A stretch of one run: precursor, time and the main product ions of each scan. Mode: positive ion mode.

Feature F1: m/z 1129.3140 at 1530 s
mass	norm. int.
221.0842	100
281.0506	84
355.0701	83
341.0177	76
149.0447	70
299.0616	64
225.0432	63
285.0092	51
359.0276	49
356.0699	44
207.0317	31
282.0520	31
239.0951	30
342.0185	30
147.0654	27
222.0850	24
415.0378	22
400.9854	20
344.9744	20
266.9996	18
326.9649	18
360.0287	17

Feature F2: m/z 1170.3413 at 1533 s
mass	norm. int.
1111.9149	100
1153.9385	94
1153.0916	71
1110.5525	27
1010.9620	26
541.2676	23
837.4972	23
808.6110	22
940.7530	22
1078.7510	21
1095.2941	19
1086.8354	19
965.7634	18
797.6539	18
964.8331	17
1013.8316	17
294.8828	15
919.3682	14
863.3563	14
840.5842	14
1115.7595	13
664.0233	13

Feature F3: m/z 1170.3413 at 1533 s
mass	norm. int.
1152.8654	100
1151.9897	72
1109.9923	32
1111.0067	22
835.6652	19
1111.9106	16
1134.0326	13
1096.1403	13
1079.8662	13
1092.0278	13
1139.0376	12
1113.0648	12
881.3869	11
1123.4755	11
1037.8685	10
895.8790	10
1080.8389	10
982.0305	9
1008.0532	9
686.5328	8
728.0564	8
1087.6760	8

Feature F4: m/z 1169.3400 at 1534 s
mass	norm. int.
1150.9739	100
1109.0480	28
1151.9305	28
1108.1224	9
1133.5514	9
1080.9821	9
1050.5129	8
993.9913	8
819.6834	7
1081.9392	6
848.8428	6
1078.6975	6
1122.9520	6
820.5672	6
1053.5863	6
1095.0240	5
835.6982	5
1084.6748	5
1110.8042	5
1137.9344	5
1120.9592	5
1023.1066	5

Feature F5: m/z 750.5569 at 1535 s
mass	norm. int.
453.3490	100
451.3431	85
479.3933	77
750.5593	67
575.4943	67
733.5670	55
561.4670	50
732.4830	40
477.3711	35
491.3595	34
549.4556	34
465.4519	33
507.4380	32
547.4657	32
589.4736	23
505.4875	21
533.4424	21
715.7232	20
432.2939	19
519.5050	15
690.4661	15
493.4273	14

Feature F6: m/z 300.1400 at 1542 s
mass	norm. int.
283.1257	100
182.0982	27
245.8730	24
183.9639	20
257.1548	20
241.9839	16
254.2953	15
241.1129	14
265.1826	14
240.0620	10
114.0907	9
170.9735	8
143.0499	6
194.1554	6
144.0410	6
208.0309	5
164.0994	5
168.0090	4
266.0787	3
156.0370	3
236.9991	3
200.1942	2

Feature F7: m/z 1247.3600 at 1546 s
mass	norm. int.
1229.0348	100
1231.9552	35
1211.3317	30
715.8253	17
1209.7711	17
1189.9996	15
1185.9338	13
1186.9413	11
1214.9347	10
1164.1166	9
1185.2648	8
998.2834	8
295.1682	7
1213.9296	6

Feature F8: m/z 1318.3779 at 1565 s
mass	norm. int.
1300.0726	100
1309.8220	54
1233.3949	37
1114.0367	30
998.0347	30
1301.0715	29
1241.3483	22
888.4319	21
1047.8684	16
830.3604	15
867.8413	14
1255.6443	14
1257.1740	13
1128.1616	9
687.5346	7
1301.7682	7
627.4445	6
1230.9666	5
1273.6555	5
1206.8157	4

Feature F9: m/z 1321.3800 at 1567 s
mass	norm. int.
1303.0476	100
1304.4666	46
1123.3076	29
1135.0532	27
1273.2297	26
1012.5841	24
548.4644	23
1260.3835	22
885.0474	20
1259.2634	19
987.7927	19
1261.6356	15
515.6036	14
1129.3070	13
1155.4725	12
1279.2150	11
1285.1367	9
973.2799	9
1267.2063	9
1045.8693	8
1280.1689	7
1128.6859	7

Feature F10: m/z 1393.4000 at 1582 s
mass	norm. int.
1348.9464	100
1357.9358	96
777.5980	93
1333.1235	83
1334.8910	83
1261.6353	79
1158.8251	75
613.4596	75
1338.8458	69
1374.2334	67
984.9705	57
1375.2855	48
1289.0037	41
1127.2166	36
1094.0520	35
1260.9711	35
1288.1263	32
615.5967	26
1160.9938	21
1305.2028	17
401.9086	16

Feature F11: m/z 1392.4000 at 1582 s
mass	norm. int.
981.8643	100
1373.9006	53
1362.5157	27
768.4287	25
1229.8729	21
1374.8746	21
1390.6332	18
1331.8713	17
1317.3208	16
1347.9385	14
1036.0078	14
878.5957	9
1106.3313	9
615.4399	9
1216.6139	7
1110.5535	4

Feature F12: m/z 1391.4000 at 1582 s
mass	norm. int.
1374.0231	100
1349.6398	87
1318.9142	75
1331.1958	64
1104.2692	58
1331.9915	56
1344.8860	55
1296.1869	53
1382.8713	52
1042.5981	49
1333.7167	43
1205.2809	38
1356.0153	35
1032.0112	33
1258.8715	30
901.6345	28
1328.9514	27
1203.9436	25
1232.9419	19
1201.0930	11
1343.5159	10
1119.5890	9

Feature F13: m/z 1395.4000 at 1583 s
mass	norm. int.
1144.3320	100
1377.7092	72
1376.9808	70
1206.1031	59
1302.7041	48
1233.2340	47
1314.1567	42
1360.4930	34
1255.3602	27
1123.5049	25
1062.0979	23
1359.2815	20
416.1771	19
1328.2059	18
502.5716	16
1024.7487	16
1368.4421	15
1265.8037	14
1143.6086	10
817.5436	9

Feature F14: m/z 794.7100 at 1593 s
mass	norm. int.
495.4012	100
549.4521	90
494.4132	87
523.4276	85
522.4395	84
496.4183	84
521.4211	83
548.4445	76
577.4752	74
520.4291	73
497.4007	61
777.6451	54
576.4785	53
551.4702	36
493.3614	34
550.4806	34
519.4587	23
547.4306	22
605.4945	21
575.5009	14
776.5990	13
604.5253	11

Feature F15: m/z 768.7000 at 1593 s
mass	norm. int.
495.3304	100
494.3510	88
468.3215	84
469.3224	67
579.4444	63
551.3992	57
523.3959	51
522.4015	45
550.4199	38
496.3575	36
578.4587	35
467.3332	34
751.5639	31
497.3729	30
493.3505	29
525.3774	15
521.3862	14
750.6409	13
524.3859	12
577.4901	10
549.4020	10
553.4694	4

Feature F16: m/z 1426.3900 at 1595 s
mass	norm. int.
429.1648	100
355.1087	85
341.0692	52
430.0330	51
503.0612	45
504.1883	32
431.0441	31
356.1743	29
357.0395	25
505.1291	21
327.0979	16
325.1111	16
342.0267	12
415.0480	10
343.1130	10
417.0138	10
428.3530	6
369.0850	6
1170.3713	6
416.0666	5
1393.2383	4
326.0416	4

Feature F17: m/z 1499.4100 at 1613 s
mass	norm. int.
429.0453	100
355.0267	92
355.9459	31
324.9732	28
430.0314	26
1480.8903	26
414.3691	20
504.0511	18
503.0148	15
326.1104	15
342.1045	13
415.0638	11
1469.5690	11
652.4079	10
1464.4691	9
936.8136	9
1076.7030	9
725.1793	8
428.1783	7
370.0944	6
371.1618	5
326.9009	5

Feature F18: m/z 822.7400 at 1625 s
mass	norm. int.
549.4531	100
523.4158	96
522.4360	88
551.4341	78
550.4672	76
548.4448	71
577.4460	61
805.6816	46
576.4494	45
521.4221	32
524.4092	28
525.4110	27
547.4474	23
579.5319	22
605.4628	19
578.4520	16
604.4885	10
575.4344	10
603.5433	3
787.7231	3
804.7455	2

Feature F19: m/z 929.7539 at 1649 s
mass	norm. int.
929.7502	100
647.4905	58
673.4943	24
625.5018	24
648.4434	13
599.4952	10
649.4916	6
674.4838	6
626.5082	5
623.4864	4
597.4677	4
911.7668	3
603.5069	2
651.5493	2
600.4938	2
650.5242	1
912.6873	1
577.5475	1
624.6595	1

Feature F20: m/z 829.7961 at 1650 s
mass	norm. int.
570.5479	100
523.4707	41
305.1389	7
552.7519	7
167.0108	7
592.2017	7
705.3491	7
262.8332	7
292.7083	7
181.0925	6
166.8250	6
431.6764	6

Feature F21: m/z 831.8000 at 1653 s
mass	norm. int.
572.4641	100
571.5087	90
524.4168	34
525.3939	32
570.5038	23
523.4045	12
814.6863	9
575.3705	8
549.4733	4
577.5286	3
603.4206	2

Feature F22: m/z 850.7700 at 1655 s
mass	norm. int.
550.5180	100
551.4882	99
577.5134	86
576.5220	62
579.5238	47
578.5251	46
549.4855	34
833.7960	33
605.5363	21
575.5250	18
604.5630	17
552.4680	5
553.5240	5
603.5478	3
832.8188	2

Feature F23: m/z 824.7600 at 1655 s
mass	norm. int.
551.4415	100
550.4674	87
524.4350	58
525.4135	55
579.4863	44
578.4772	33
553.4460	24
549.4862	24
523.4438	23
552.4526	22
807.6260	18
577.4812	9
522.4095	3

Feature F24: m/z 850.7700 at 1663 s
mass	norm. int.
577.4507	100
576.4540	80
553.4594	61
552.4645	61
551.4482	46
550.4509	29
575.4576	24
579.4667	22
578.4854	20
833.6678	15
549.5039	10
605.4445	6
604.5261	4
815.8072	2

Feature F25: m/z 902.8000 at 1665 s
mass	norm. int.
885.6948	100
603.4850	73
602.4949	62
605.5049	39
604.5073	37
601.4927	27
867.7922	13
884.7933	12
600.4625	11
629.4675	7
628.5014	6
578.4826	5
577.4612	4
579.4656	4
599.4617	3
606.4958	3
607.4971	2
627.5302	2

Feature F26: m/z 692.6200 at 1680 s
mass	norm. int.
370.2773	100
371.3596	68
369.3159	48
675.5273	38
674.5110	16
218.1834	4
234.2278	4
577.3515	4
488.2840	3
259.1819	3
593.2764	3
476.5003	3
615.5192	3
614.5876	2
306.7069	2
642.6741	2
244.9181	2
211.1400	2

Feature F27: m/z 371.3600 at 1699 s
mass	norm. int.
244.1367	100
260.1974	64
288.2149	57
245.1566	57
162.0364	54
190.1155	52
258.1811	52
259.1995	51
289.2959	49
234.1587	49
216.1242	49
160.9834	44
243.1458	42
261.2081	41
136.0417	40
204.1170	40
274.1817	39
147.0364	39
230.1527	38
135.0398	37
235.2348	34
147.9999	33

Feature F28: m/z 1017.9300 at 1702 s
mass	norm. int.
369.3283	100
649.5654	58
647.6082	23
493.5580	8
565.4455	8
729.6300	4
661.6412	3
737.7544	3
287.2538	2
259.2181	2

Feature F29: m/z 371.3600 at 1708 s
mass	norm. int.
244.1364	100
245.1804	78
289.2222	74
162.0529	72
288.2392	70
259.2103	68
234.1885	66
260.1931	58
190.1011	57
235.1535	57
261.2640	56
146.9772	53
136.0314	53
258.1861	53
204.1241	53
134.9909	49
275.1972	49
176.0719	49
148.0136	47
216.2196	45
161.0879	45
274.2221	43

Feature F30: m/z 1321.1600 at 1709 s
mass	norm. int.
1303.1129	100
1302.4230	75
888.9984	52
1148.1180	51
1303.9229	50
1259.3115	38
1232.6144	32
1263.1085	29
1260.5325	24
1262.3425	23
1135.6340	21
1245.3147	21
1120.8796	21
900.5229	18
1284.9491	17
1207.1599	17
627.5969	16
1233.2324	16
569.5385	16
1288.2480	15
1143.1388	15
1022.9197	15

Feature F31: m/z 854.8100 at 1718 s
mass	norm. int.
581.4946	100
580.5560	89
552.4883	62
553.4673	60
579.5826	25
551.4977	19
609.6099	3

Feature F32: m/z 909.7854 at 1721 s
mass	norm. int.
909.7935	100
627.5358	68
625.5403	62
628.5142	12
626.5778	12
605.5626	9
603.5193	7
629.5256	7
653.6500	7
599.4858	3
607.6817	2
606.5491	2
597.5955	2
604.5677	2
608.6567	2
654.6058	1

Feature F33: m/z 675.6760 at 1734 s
mass	norm. int.
306.2485	100
305.2444	75
307.2499	35
370.3560	28
371.3580	26
161.1316	12
455.8714	10
265.2970	8
98.9031	8
280.8959	8
195.0423	8
107.0826	7

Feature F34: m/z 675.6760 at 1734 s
mass	norm. int.
306.1866	100
305.1894	69
369.2836	46
307.2197	42
657.5385	15
658.5593	8
370.2874	5
615.4403	5
371.4141	4
617.3968	3
413.2567	3

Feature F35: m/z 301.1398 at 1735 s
mass	norm. int.
301.1427	100
189.1634	2
240.2322	1
175.1476	1
147.1169	1
136.9669	1

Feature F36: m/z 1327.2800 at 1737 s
mass	norm. int.
1267.7416	100
1238.9353	62
1309.7893	61
1190.5482	46
1309.0715	43
673.7177	37
1034.8634	37
1186.1840	30
1297.1041	27
705.5106	23
539.2351	19
674.6897	18
1274.1893	13
739.3134	12
1039.8710	10
1135.8889	10
318.9386	10
925.3836	6
1078.2240	5
1301.3490	4

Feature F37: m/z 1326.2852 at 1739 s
mass	norm. int.
1296.0967	100
675.7126	77
673.6851	52
1097.8750	42
1177.6285	38
674.6787	35
1244.1293	34
1268.8779	33
1308.0543	29
1038.0571	28
1164.4016	28
1053.0608	18
1196.1202	16
1309.0481	13
795.9656	11
367.6517	8

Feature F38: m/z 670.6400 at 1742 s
mass	norm. int.
303.0904	100
370.2690	31
369.3642	25
652.3744	15
371.3216	14
653.3348	6
610.4730	6
283.3251	6
583.4240	6
555.2565	5
550.4078	5
346.0643	5
515.5016	5
497.1427	5
556.2620	4
570.3619	4
558.2305	3
634.8356	3
469.0208	3
424.1871	3
585.7891	3
662.0543	3

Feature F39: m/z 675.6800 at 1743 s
mass	norm. int.
306.1826	100
305.1528	81
307.1902	51
369.3797	13
657.5161	8
371.2814	7
658.5099	4
370.3324	4
615.5583	2

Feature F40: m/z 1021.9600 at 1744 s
mass	norm. int.
370.3650	100
369.3166	85
652.7327	49
651.6534	37
739.6875	31
653.7131	30
738.7555	29
371.3736	28
732.6368	20
733.6752	20
690.6487	19
650.6326	18
744.6030	17
691.6516	16
1004.0500	15
745.7201	15
699.7617	15
725.6596	12
664.7074	12
813.8083	11
705.7048	11
698.7309	11

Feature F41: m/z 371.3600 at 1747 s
mass	norm. int.
244.2234	100
245.2715	69
289.3235	63
162.1536	61
259.2869	58
261.3054	50
260.2993	50
234.2527	50
235.2207	49
204.1878	48
258.2779	48
163.1415	47
161.1496	47
190.1550	47
288.3388	46
216.1907	42
274.3315	42
135.0561	41
230.2692	41
176.1019	38
275.3178	37
205.1967	37

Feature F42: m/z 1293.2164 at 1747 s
mass	norm. int.
1274.9994	100
1233.1971	78
1041.6500	69
1059.5165	40
1081.7209	35
1204.9385	29
1039.4988	26
1219.0472	25
1223.7360	25
1235.9594	23
1083.7698	23
1276.4165	20
1109.9215	19
1040.1083	17
1196.1698	15
1095.6292	15
1057.6669	15
1230.5674	14
1118.3662	14
789.3414	14
1237.8353	14
1172.2551	14

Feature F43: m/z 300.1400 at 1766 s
mass	norm. int.
283.1349	100
282.0908	46
256.1719	25
224.2517	24
258.0693	21
239.2419	19
173.1734	16
255.3094	14
203.1683	13
272.2115	13
189.1675	11
245.0864	9
268.1340	9
123.0522	9
159.0905	8
240.2273	8
225.9633	7
91.1058	4
157.0182	3
121.1006	2
150.1958	2

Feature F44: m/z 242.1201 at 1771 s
mass	norm. int.
224.1643	100
182.0227	88
225.1262	35
184.1546	31
200.0851	25
183.0324	24
169.0725	15
98.1283	13
181.0190	11
168.0487	10
142.1243	10
197.8160	9
127.9703	8
96.1198	8
154.0525	8
111.1027	7
165.0788	6
125.0591	6
172.2163	5
132.9757	5
126.1260	5
214.1697	5

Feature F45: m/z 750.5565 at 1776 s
mass	norm. int.
690.5123	100
732.5589	73
733.5592	68
614.6940	58
626.5002	58
321.2959	57
692.3323	56
663.6445	49
636.0438	40
704.4063	38
664.8682	32
676.4481	30
615.6547	29
731.7985	26
618.4637	26
620.1384	24
479.2831	22
311.3076	19
518.6627	19
319.2347	19
632.4782	19
691.5878	19

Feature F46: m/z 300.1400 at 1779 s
mass	norm. int.
282.1089	100
283.1532	80
240.0739	39
245.1080	35
140.0247	33
264.1605	28
166.9811	26
166.1812	13
124.0167	11
213.9378	10
98.1138	10
227.2611	8
281.0118	7
211.0339	7
99.0148	7
212.0558	5
93.1119	4
200.1178	3

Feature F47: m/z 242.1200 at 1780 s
mass	norm. int.
181.9662	100
224.1083	77
169.1004	27
183.1547	19
168.1303	17
225.1958	15
184.0739	13
142.1038	12
98.0063	11
196.1624	9
128.0754	9
199.9830	8
195.1275	7
185.1239	7
206.2048	5
153.1545	5
106.1154	4
114.0264	4
140.1049	4
156.1052	4
222.9543	4
122.1583	3

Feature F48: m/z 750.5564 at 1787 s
mass	norm. int.
690.3030	100
692.4650	92
732.5167	82
663.4355	61
715.6463	55
733.4339	55
665.2637	54
614.1334	40
615.0762	40
626.5015	40
662.5386	35
708.5655	33
562.3219	32
390.2878	30
490.1464	30
731.6472	29
619.7090	29
691.2388	28
632.3322	27
672.9572	26
674.6381	25
579.3043	24

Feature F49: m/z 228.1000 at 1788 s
mass	norm. int.
210.0351	100
211.1722	92
168.0474	57
192.2386	55
187.0477	40
169.1393	33
170.0454	30
193.2048	20
182.0984	19
186.1606	13
128.1080	13
152.1248	10
175.1919	8
142.1696	7
154.0425	7
96.1231	7
112.0997	7
184.0121	6
141.1175	5
114.1510	5
156.1235	5
124.0988	5

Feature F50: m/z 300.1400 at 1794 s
mass	norm. int.
283.2215	100
282.1453	63
239.9780	43
258.2175	20
114.0489	15
256.0841	15
207.8360	14
196.2290	11
182.1551	11
106.1042	10
264.2210	7
242.1093	7
254.1665	6
98.0624	6
205.1588	5
227.1466	5
180.8940	5
178.9817	4
199.0727	4
132.9867	3

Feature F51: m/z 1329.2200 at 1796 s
mass	norm. int.
676.5898	100
675.6712	81
1311.0864	25
1312.0006	19
1269.0151	16
1244.6893	14
1287.6814	7
1271.1549	7
1189.3792	6
965.9292	6
1286.3367	6
1176.1440	6
1246.5576	5
1251.0216	5
1158.8737	5
852.2529	5
806.6794	5
1282.9011	5
1062.2854	5
1300.7721	5
677.2299	4
1143.2095	4

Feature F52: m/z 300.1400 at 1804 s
mass	norm. int.
282.0455	100
243.1547	50
283.1871	24
265.1801	22
268.0568	17
239.1135	16
255.1264	15
223.1792	11
136.8997	11
97.0946	10
269.1783	9
198.9739	9
109.1178	8
164.9713	8
139.1501	6
240.0753	6
74.0316	6
152.9456	6
244.2170	3

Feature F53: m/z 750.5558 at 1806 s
mass	norm. int.
732.4952	100
690.2834	77
692.3051	57
733.5183	57
665.2568	45
626.5952	39
691.5519	34
731.2949	31
715.4924	28
705.3751	27
693.1967	23
614.2296	22
676.3588	21
604.4988	21
714.0791	20
704.2933	20
687.4719	20
615.0624	19
493.4095	18
636.2940	18
592.3051	17
193.0560	16

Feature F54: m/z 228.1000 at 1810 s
mass	norm. int.
210.1149	100
170.1172	50
192.2348	40
186.1030	25
168.0683	23
187.0584	21
193.1799	21
140.9461	18
182.2164	18
85.0541	11
169.1945	11
187.9157	9
151.1091	8
58.0345	8
209.1510	8
156.1168	7
112.0560	6
138.0636	6
126.0472	6
65.0920	6
116.0700	5
226.0931	4

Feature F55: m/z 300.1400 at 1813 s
mass	norm. int.
282.1010	100
283.1721	98
254.2101	57
245.1575	39
242.2111	31
133.0035	31
239.9157	25
180.2324	24
168.0039	20
272.3071	16
143.9935	13
136.9994	11
237.1686	11
211.1986	11
59.0427	9
188.0753	8
220.9441	8

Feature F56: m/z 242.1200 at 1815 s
mass	norm. int.
182.1130	100
224.0949	67
225.1233	23
200.0036	21
169.0833	19
184.1756	17
206.2151	16
183.1714	16
123.0617	14
98.0675	12
142.0148	9
214.2120	8
170.0707	8
154.1412	7
179.0886	7
197.1268	6
198.1143	6
196.2039	6
213.1478	5
113.0238	5
95.9139	4
109.1140	4

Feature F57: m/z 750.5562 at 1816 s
mass	norm. int.
732.5391	100
665.0756	78
690.7473	69
733.4367	49
692.4338	49
715.7603	34
704.4943	30
365.2306	27
607.2583	25
663.3795	24
596.4276	23
662.5079	21
693.4786	20
649.3727	19
613.9674	19
676.3757	18
615.1316	18
473.3427	17
706.4956	15
673.5823	15
418.3565	15
411.1683	14

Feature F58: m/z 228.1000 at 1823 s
mass	norm. int.
210.1455	100
167.9726	69
211.0431	65
170.1203	50
192.1954	46
186.9968	26
186.0679	25
112.1298	16
111.0471	15
200.1733	14
110.0312	13
151.9395	13
193.2460	12
154.1803	12
154.9432	11
140.1616	10
122.9848	8
196.0578	6
139.0867	6
115.0901	6
124.0646	5
100.1360	4

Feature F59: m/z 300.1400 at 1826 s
mass	norm. int.
240.1488	100
283.3190	37
257.3174	31
241.0758	28
74.0759	27
207.2329	22
212.0130	22
111.1269	20
114.0926	17
138.9948	16
198.0449	16
264.2457	12
222.9094	10
281.2330	10
171.1361	9
173.1949	9
245.2124	7
123.8858	6
259.3106	5

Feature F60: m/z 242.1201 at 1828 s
mass	norm. int.
182.0618	100
224.1578	76
183.0418	38
225.0459	33
200.2539	31
169.0637	26
196.0645	26
184.0602	19
98.0812	13
199.1998	12
181.0537	11
168.1145	11
139.0679	10
214.2241	10
206.0521	9
110.8969	9
166.0729	9
197.0153	7
140.1563	7
185.9522	7
154.0630	6
138.1468	6

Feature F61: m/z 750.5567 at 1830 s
mass	norm. int.
692.2531	100
732.5232	84
690.3641	83
663.3929	79
665.1625	71
733.4819	70
614.4278	44
626.4509	40
714.3234	40
731.7666	38
687.3277	37
707.5743	33
321.2652	26
716.4565	25
691.1721	23
632.3970	23
303.1663	22
647.4367	21
664.3477	21
528.2862	21
662.2496	20
620.4101	19

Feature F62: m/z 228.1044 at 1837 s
mass	norm. int.
210.1978	100
168.1010	53
211.1606	41
169.0936	33
182.0340	31
193.0437	29
192.1290	29
170.0366	27
186.9776	16
186.0818	9
222.0792	8
126.0511	7
183.1720	6
140.0107	6
128.0396	5
180.1043	5
124.1657	5
125.0949	5
191.1316	4
109.0930	4
142.0980	4
224.2561	3

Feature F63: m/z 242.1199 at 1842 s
mass	norm. int.
224.1595	100
181.9765	76
169.1090	34
225.1722	33
183.0926	22
199.8081	17
142.0415	17
196.0689	11
98.0493	9
168.1183	9
153.9472	9
114.0420	8
207.0639	7
181.1093	7
184.1560	6
186.0898	5
111.0817	5
144.0564	4
185.2035	4
137.0921	4
123.1043	4
198.0249	4

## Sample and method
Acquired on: LTQ Velos ETD
Run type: pooled QC
Method: LC-MS/MS lipidomics positive mode
Title: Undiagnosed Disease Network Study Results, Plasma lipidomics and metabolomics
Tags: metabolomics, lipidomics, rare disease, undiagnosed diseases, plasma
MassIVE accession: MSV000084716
